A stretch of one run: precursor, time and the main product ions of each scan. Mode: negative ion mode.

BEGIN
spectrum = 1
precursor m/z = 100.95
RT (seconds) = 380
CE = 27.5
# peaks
56.95 273
70.96 5
100.96 999
END

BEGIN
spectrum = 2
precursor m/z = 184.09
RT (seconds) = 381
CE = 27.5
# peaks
69.05 60
86.12 18
88.91 457
92.05 43
92.89 35
95.75 30
97.09 33
100.92 123
109.08 81
110.96 16
122.87 32
123.92 40
125.07 71
126.83 25
138.95 999
139.97 43
141.06 155
149.30 17
151.01 35
152.86 20
153.98 31
155.16 67
165.10 264
166.11 125
167.20 24
168.17 15
168.95 40
181.20 21
END

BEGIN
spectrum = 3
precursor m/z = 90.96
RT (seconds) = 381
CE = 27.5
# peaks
58.96 67
71.01 43
88.96 31
90.99 999
END

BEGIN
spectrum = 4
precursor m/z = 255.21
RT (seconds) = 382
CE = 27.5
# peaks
121.11 12
153.03 11
162.11 23
184.10 17
211.10 17
211.96 12
214.29 15
223.00 16
227.07 23
236.84 999
237.81 72
240.96 12
255.17 246
END

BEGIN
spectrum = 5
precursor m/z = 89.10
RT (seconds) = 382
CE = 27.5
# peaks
88.87 999
END

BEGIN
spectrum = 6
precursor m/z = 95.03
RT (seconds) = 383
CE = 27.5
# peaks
64.98 7
94.90 999
END

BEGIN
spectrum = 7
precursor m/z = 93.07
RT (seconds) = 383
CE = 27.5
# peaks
92.90 999
END

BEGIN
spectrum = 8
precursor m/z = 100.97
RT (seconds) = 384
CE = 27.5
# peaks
56.91 155
100.94 999
END

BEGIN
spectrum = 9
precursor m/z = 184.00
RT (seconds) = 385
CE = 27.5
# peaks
56.96 39
89.03 453
93.11 33
96.89 36
101.12 43
111.02 54
113.06 60
119.06 23
121.13 67
122.94 41
124.20 13
135.38 57
136.81 23
139.16 999
140.07 119
140.87 97
142.77 27
147.21 48
150.08 11
151.14 20
151.87 44
153.25 37
154.92 136
156.24 43
165.08 537
166.02 22
167.11 61
174.94 13
END

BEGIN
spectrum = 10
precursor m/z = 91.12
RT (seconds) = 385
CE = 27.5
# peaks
58.96 54
70.90 107
88.97 45
90.99 999
END

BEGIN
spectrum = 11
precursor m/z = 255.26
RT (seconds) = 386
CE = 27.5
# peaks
121.05 11
166.86 12
211.03 16
235.84 34
236.88 999
237.95 29
238.88 16
240.90 16
244.89 13
245.90 43
247.03 12
255.04 140
END

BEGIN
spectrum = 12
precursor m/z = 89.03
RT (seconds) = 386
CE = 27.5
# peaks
58.93 6
89.01 999
END

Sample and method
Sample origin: Rattus norvegicus
Mass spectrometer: Thermo Q Exactive Orbitrap
Sample: method: negative mode, reversed phase C18-PFP; material: brain tissue; chromatography: Reversed phase; ACE Excel 2 C18-PFP (100 x 2.1mm, 2um)
Project: Cocaine administration and withdrawal
